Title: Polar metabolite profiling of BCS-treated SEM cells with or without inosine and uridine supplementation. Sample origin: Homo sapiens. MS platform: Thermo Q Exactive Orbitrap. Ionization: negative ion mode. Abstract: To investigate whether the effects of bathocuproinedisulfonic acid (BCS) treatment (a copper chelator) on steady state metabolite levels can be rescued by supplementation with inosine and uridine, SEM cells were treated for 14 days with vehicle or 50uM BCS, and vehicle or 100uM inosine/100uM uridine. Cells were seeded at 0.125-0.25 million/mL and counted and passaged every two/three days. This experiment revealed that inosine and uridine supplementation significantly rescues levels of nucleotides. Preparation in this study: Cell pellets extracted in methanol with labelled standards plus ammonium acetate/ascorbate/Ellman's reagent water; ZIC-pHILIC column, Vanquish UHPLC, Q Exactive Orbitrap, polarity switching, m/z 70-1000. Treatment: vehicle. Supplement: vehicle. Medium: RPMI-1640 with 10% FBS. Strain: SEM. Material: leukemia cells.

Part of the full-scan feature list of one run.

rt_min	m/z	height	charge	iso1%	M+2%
2.88	258.978	1.7e5	-	-	-
2.88	256.155	1.4e5	-	-	-
2.90	153.989	5.0e5	-	-	-
2.90	260.923	3.9e5	-	-	-
2.90	79.019	2.3e5	-	-	-
2.90	230.962	1.4e5	-	-	-
2.90	134.049	1.3e5	-	-	-
2.94	152.972	1.1e6	-	-	-
2.94	856.884	5.7e5	-	-	-
2.94	170.011	5.6e5	-	-	-
2.94	308.959	1.7e5	-	-	-
2.96	854.886	1.8e6	-	-	-
2.96	293.968	1.3e6	-	-	-
2.96	426.967	1.2e6	-	-	-
2.96	340.953	1.1e6	-	-	-
2.96	274.985	7.9e5	-	-	-
2.96	384.943	6.8e5	-	-	-
2.98	307.112	9.2e5	-	-	-
2.98	139.965	5.0e5	-	-	-
3.00	200.957	7.5e5	-	-	-
3.00	184.970	4.6e5	-	-	-
3.00	293.953	3.3e5	-	-	-
3.02	294.960	1.7e6	-	-	-
3.02	818.972	1.7e6	1	43	-
3.02	339.961	1.0e6	-	-	-
3.02	136.995	6.7e5	-	-	-
3.02	95.014	6.1e5	-	-	-
3.03	153.989	1.1e6	-	-	-
3.03	721.160	8.4e5	-	-	-
3.03	113.962	4.5e5	-	-	-
3.05	190.971	8.0e5	-	-	-
3.05	106.995	3.9e5	-	-	-
3.07	152.985	1.4e6	-	-	-
3.07	87.996	5.3e5	-	-	-
3.07	110.994	5.3e5	-	-	-
3.09	261.958	1.3e6	-	-	-
3.09	258.008	1.2e6	-	-	-
3.09	381.970	1.2e6	-	-	-
3.11	319.970	1.1e6	-	-	-
3.11	197.978	8.5e5	-	-	-
3.11	707.143	6.7e5	-	-	-
3.15	185.961	1.3e6	-	-	-
3.15	154.994	9.9e5	-	-	-
3.17	87.996	1.8e6	-	-	-
3.19	128.965	1.8e6	-	-	-
3.19	169.997	1.2e6	-	-	-
3.21	218.104	1.7e6	-	-	-
3.21	394.916	1.6e6	-	-	-
3.21	261.989	1.1e6	-	-	-
3.23	229.954	1.1e6	-	-	-
3.23	109.984	1.1e6	-	-	-
3.23	141.956	6.6e5	-	-	-
3.32	416.947	1.3e6	-	-	-
3.32	110.994	1.1e6	-	-	-
3.34	155.977	1.5e6	-	-	-
3.34	147.016	1.2e6	-	-	-
3.34	167.989	1.0e6	-	-	-
3.34	88.106	9.3e5	-	-	-
3.36	92.998	1.4e6	-	-	-
3.42	155.990	1.5e6	-	-	-
3.42	151.995	1.1e6	-	-	-
3.44	258.020	1.4e6	-	-	-
3.44	306.961	1.4e6	-	-	-
3.44	201.997	1.2e6	-	-	-
3.46	139.024	1.2e6	-	-	-
3.47	138.944	1.3e6	-	-	-
3.47	208.974	1.1e6	-	-	-
3.47	156.002	1.1e6	-	-	-
3.51	259.965	1.3e6	-	-	-
3.55	241.974	1.6e6	-	-	-
3.55	80.980	1.0e6	-	-	-
3.57	174.015	1.5e6	-	-	-
3.59	198.015	1.8e6	-	-	-
3.59	141.986	1.5e6	-	-	-
3.59	159.986	1.5e6	-	-	-
3.59	286.971	1.3e6	-	-	-
3.63	205.983	1.4e6	-	-	-
3.63	139.031	1.2e6	-	-	-
3.67	178.988	1.7e6	-	-	-
3.72	257.939	1.8e6	-	-	-
3.72	151.995	1.5e6	-	-	-
3.72	156.002	1.4e6	-	-	-
3.72	246.985	1.3e6	-	-	-
3.72	167.989	1.2e6	-	-	-
3.82	157.012	1.8e6	-	-	-
3.82	201.997	1.5e6	-	-	-
3.84	219.983	1.4e6	-	-	-
3.88	155.990	1.5e6	-	-	-
3.92	174.100	1.7e6	-	-	-
3.95	286.971	1.8e6	-	-	-
3.95	139.031	1.7e6	-	-	-
4.07	218.991	1.6e6	-	-	-
4.07	170.993	1.6e6	-	-	-
4.09	177.002	1.5e6	-	-	-
4.11	155.990	1.7e6	-	-	-
4.15	305.978	1.8e6	-	-	-
4.15	109.984	1.2e6	-	-	-
4.16	310.977	1.7e6	-	-	-
4.18	88.218	1.4e6	-	-	-
4.20	277.989	1.7e6	-	-	-
